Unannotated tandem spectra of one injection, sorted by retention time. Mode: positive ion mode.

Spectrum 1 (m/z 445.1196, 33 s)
**60-100%** 90.976
**25-60%** 158.963
**5-25%** 59.889	226.950	240.902	262.885	291.131	322.912	326.919	382.974

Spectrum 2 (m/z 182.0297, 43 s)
**60-100%** 159.013
**5-25%** 144.997
**0-5%** 168.013

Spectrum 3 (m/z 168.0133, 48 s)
**60-100%** 144.997
**5-25%** 130.981	168.013
**0-5%** 153.997

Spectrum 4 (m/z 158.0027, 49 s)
**60-100%** 125.002
**5-25%** 97.007	106.991	148.018	158.002

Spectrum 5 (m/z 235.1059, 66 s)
**60-100%** 235.106
**25-60%** 151.039
**5-25%** 111.053
**0-5%** 131.974

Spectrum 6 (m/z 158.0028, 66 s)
**60-100%** 125.002
**5-25%** 97.007	106.992	148.018	158.003
**0-5%** 130.008

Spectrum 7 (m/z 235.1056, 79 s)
**60-100%** 235.106
**25-60%** 151.039
**5-25%** 111.053
**0-5%** 217.097

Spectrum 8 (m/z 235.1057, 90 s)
**60-100%** 235.106
**25-60%** 151.039
**5-25%** 111.053

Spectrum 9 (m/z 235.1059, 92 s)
**60-100%** 235.106
**25-60%** 151.039
**5-25%** 111.053

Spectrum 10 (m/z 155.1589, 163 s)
**60-100%** 121.098	155.159
**25-60%** 92.060
**5-25%** 91.054

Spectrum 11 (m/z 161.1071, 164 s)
**60-100%** 161.107
**0-5%** 105.070	107.048	133.065	151.039

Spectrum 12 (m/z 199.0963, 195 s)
**60-100%** 153.091	181.085	199.098
**25-60%** 135.080
**5-25%** 93.069	111.080	125.096	139.075	163.075	171.113

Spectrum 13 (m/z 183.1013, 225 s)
**60-100%** 183.103
**25-60%** 141.091	165.091
**5-25%** 123.080	137.096	155.107
**0-5%** 95.085	99.044	115.050	119.085

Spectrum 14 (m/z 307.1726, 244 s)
**60-100%** 185.136	307.173
**5-25%** 186.140

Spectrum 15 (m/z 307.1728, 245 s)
**60-100%** 185.136	307.173
**5-25%** 186.140

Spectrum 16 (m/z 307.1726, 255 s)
**60-100%** 185.136	307.173
**5-25%** 186.140

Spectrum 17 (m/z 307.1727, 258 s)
**60-100%** 185.136	307.174

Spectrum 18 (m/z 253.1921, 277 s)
**60-100%** 140.107	253.191

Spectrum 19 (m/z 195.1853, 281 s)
**60-100%** 195.185
**0-5%** 107.085	135.080	135.116	149.096	153.091	167.106	177.055	177.091	177.127

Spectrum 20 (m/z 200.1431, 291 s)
**60-100%** 200.143
**5-25%** 140.107
**0-5%** 86.096	112.112

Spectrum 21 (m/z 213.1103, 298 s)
**60-100%** 213.110
**0-5%** 139.075	153.054	153.090	155.070	171.080	181.086	185.059	185.096	195.101

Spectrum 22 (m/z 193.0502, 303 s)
**60-100%** 193.050
**0-5%** 133.101	147.080	147.117	151.075	151.112	151.123	165.091	165.127	175.112

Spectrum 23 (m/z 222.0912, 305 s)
**60-100%** 222.091
**0-5%** 149.024	162.054	164.070	166.050	190.086	194.129	204.100	204.174

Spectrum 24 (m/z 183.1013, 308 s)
**60-100%** 183.102
**5-25%** 99.044	123.080	137.059	137.096	141.091	151.075	155.085	155.106	165.091

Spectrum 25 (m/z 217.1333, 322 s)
**60-100%** 105.033	217.136
**5-25%** 147.080	171.080	175.075	189.091	199.075
**0-5%** 157.064

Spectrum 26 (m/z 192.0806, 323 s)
**60-100%** 192.081
**5-25%** 169.064

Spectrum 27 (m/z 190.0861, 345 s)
**60-100%** 190.088
**0-5%** 162.100	178.065

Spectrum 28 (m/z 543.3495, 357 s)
**60-100%** 511.323	543.349
**25-60%** 479.297	512.326
**5-25%** 462.270	480.300
**0-5%** 499.359

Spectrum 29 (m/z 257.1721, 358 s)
**60-100%** 257.171
**0-5%** 156.102	168.089	212.164	215.107	221.116	229.085	229.121	239.070	239.105

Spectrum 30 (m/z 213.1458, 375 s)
**60-100%** 213.146
**0-5%** 153.091	157.101	171.080	181.086	185.059	185.096	195.101	195.137	199.096

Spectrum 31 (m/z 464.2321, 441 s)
**60-100%** 464.232
**5-25%** 184.075	240.138	317.065	380.139	407.162
**0-5%** 198.091	366.134	381.140	421.177

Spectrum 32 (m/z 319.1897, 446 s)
**60-100%** 319.187
**25-60%** 273.184
**5-25%** 211.148	221.165	227.179	245.190	255.174	291.195	301.179
**0-5%** 237.164

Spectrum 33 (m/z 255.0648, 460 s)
**60-100%** 255.064
**0-5%** 227.105	227.142	237.091	237.126

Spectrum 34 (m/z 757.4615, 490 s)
**60-100%** 757.461
**5-25%** 697.441
**0-5%** 352.788	679.434	698.431	739.458	740.447

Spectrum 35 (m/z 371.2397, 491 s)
**60-100%** 371.203
**5-25%** 371.240
**0-5%** 371.145

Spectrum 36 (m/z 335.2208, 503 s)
**60-100%** 335.219
**0-5%** 95.085	149.096	261.110	275.164	289.180	289.215	299.200	317.174	317.210

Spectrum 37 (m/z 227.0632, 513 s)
**60-100%** 227.064
**0-5%** 109.101	125.096	151.148	185.095	189.112	191.179	199.075	199.112	209.096

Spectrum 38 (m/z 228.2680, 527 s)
**60-100%** 228.268
**0-5%** 213.127

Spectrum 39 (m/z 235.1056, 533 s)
**60-100%** 235.106
**25-60%** 151.039
**5-25%** 111.053

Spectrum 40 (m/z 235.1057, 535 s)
**60-100%** 235.106
**25-60%** 151.039
**5-25%** 111.053
**0-5%** 152.042

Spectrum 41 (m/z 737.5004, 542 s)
**60-100%** 737.500

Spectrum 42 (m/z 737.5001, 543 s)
**60-100%** 737.500

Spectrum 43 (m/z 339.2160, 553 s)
**60-100%** 261.184	289.179	321.206
**25-60%** 127.075	193.122	195.138	229.158	271.169	303.195	339.218

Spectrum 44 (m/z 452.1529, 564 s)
**60-100%** 209.079	212.120	316.264	424.134
**25-60%** 187.095	257.180	276.320	335.183	356.756	391.209

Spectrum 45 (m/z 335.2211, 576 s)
**60-100%** 183.101
**25-60%** 165.091	193.086	335.218
**5-25%** 95.085	123.080	137.096	221.153	317.210	317.246

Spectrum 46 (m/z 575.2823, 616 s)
**60-100%** 575.283
**0-5%** 455.333	456.337	495.326

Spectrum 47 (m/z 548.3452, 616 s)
**60-100%** 449.261
**25-60%** 222.110	349.209
**5-25%** 133.086	168.100	331.199
**0-5%** 133.101	153.091	367.220

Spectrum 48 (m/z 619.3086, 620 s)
**60-100%** 619.308
**0-5%** 499.359	500.363	539.351

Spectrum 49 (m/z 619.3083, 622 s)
**60-100%** 619.309
**0-5%** 499.360	500.363	539.352

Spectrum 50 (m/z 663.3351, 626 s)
**60-100%** 663.335
**0-5%** 543.386	544.389

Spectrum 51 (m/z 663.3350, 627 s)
**60-100%** 663.335
**0-5%** 543.386	544.390

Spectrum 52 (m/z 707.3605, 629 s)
**60-100%** 707.361
**0-5%** 587.412	588.415

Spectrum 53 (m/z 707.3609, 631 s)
**60-100%** 707.360
**0-5%** 587.412	588.416

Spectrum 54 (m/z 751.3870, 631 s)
**60-100%** 751.386
**0-5%** 631.436	632.440

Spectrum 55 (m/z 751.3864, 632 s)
**60-100%** 751.386
**0-5%** 631.439	632.445

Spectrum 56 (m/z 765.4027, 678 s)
**60-100%** 765.398
**0-5%** 135.007	154.992	199.116	200.934	256.940	280.897	312.998	365.197	522.505

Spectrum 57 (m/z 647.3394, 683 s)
**60-100%** 647.340
**0-5%** 364.221	381.379	382.386	451.326	460.184	527.392	528.384	567.380	631.878

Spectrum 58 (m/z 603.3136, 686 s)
**60-100%** 603.313
**0-5%** 483.364	484.368	523.356

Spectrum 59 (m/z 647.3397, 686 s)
**60-100%** 647.339
**0-5%** 527.390	528.393

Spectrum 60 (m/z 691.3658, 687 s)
**60-100%** 691.365
**0-5%** 571.416	572.421

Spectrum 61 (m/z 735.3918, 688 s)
**60-100%** 735.392
**0-5%** 615.443	616.446

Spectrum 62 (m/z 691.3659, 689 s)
**60-100%** 691.366
**0-5%** 571.417	572.419

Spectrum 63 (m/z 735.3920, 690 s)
**60-100%** 735.392
**0-5%** 615.442	616.449

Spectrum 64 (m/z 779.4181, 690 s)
**60-100%** 779.417
**0-5%** 659.471	660.468

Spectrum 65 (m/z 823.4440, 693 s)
**60-100%** 96.674	206.483

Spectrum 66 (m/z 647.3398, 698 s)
**60-100%** 647.340
**0-5%** 72.062	117.988	133.871	141.845	408.245	527.389	528.392	539.699

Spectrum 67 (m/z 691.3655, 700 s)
**60-100%** 691.365
**0-5%** 250.282	571.421	572.410

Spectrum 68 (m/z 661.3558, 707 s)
**60-100%** 661.354
**0-5%** 195.099	405.221	467.368	489.355	541.406	542.412

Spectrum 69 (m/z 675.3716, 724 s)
**60-100%** 675.368
**0-5%** 174.084	200.009	202.996	211.095	230.012	419.207	447.309	555.422	563.845

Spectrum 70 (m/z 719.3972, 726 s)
**60-100%** 719.396
**0-5%** 52.970	56.980	80.952	151.111	194.140	255.887	388.920	599.446	661.523

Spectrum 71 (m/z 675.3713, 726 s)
**60-100%** 675.370
**0-5%** 153.084	187.944	206.052	215.012	450.451	501.732	511.051	523.471	555.418

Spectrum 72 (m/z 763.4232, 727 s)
**60-100%** 763.419
**0-5%** 128.068	161.920	165.111	482.480	507.850	545.498	619.523	625.600	673.603

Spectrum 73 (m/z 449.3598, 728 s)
**60-100%** 449.356
**5-25%** 71.001	78.955	106.031	142.940	186.114	333.972	369.295	397.668	407.051

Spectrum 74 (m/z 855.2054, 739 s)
**60-100%** 855.204
**0-5%** 96.908	101.878	112.994	384.937	413.975	434.055	687.188	770.099	777.769

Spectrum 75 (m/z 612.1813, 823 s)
**60-100%** 357.067
**25-60%** 91.057	167.055	239.095	241.091	299.061	301.058	355.069	356.070
**5-25%** 420.992

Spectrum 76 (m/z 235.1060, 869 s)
**60-100%** 235.106
**25-60%** 151.039
**5-25%** 111.053
**0-5%** 131.974

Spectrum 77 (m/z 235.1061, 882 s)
**60-100%** 235.106
**25-60%** 151.039
**5-25%** 111.053
**0-5%** 131.974

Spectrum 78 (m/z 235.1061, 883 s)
**60-100%** 235.106
**25-60%** 151.039
**5-25%** 111.053

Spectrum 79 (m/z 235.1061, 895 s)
**60-100%** 235.106
**25-60%** 151.039
**5-25%** 111.053

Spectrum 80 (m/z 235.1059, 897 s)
**60-100%** 235.106
**25-60%** 151.039
**5-25%** 111.053

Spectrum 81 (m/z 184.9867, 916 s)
**60-100%** 161.970	169.975	179.954
**25-60%** 113.138	133.974	153.091	157.100	157.973	178.123

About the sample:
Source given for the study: environmental samples
Instrument: LTQ Orbitrap Elite
Study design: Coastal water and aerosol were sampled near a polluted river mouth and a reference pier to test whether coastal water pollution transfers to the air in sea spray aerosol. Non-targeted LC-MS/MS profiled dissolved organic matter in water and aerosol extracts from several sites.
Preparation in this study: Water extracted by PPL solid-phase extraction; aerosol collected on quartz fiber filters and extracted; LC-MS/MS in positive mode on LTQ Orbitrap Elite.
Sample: method: LC-MS/MS positive mode, LTQ Orbitrap Elite; setting: coastal air; site: Border Field; material: aerosol; latitude and longitude as deposited: 32.54 N, 117.12 W
Data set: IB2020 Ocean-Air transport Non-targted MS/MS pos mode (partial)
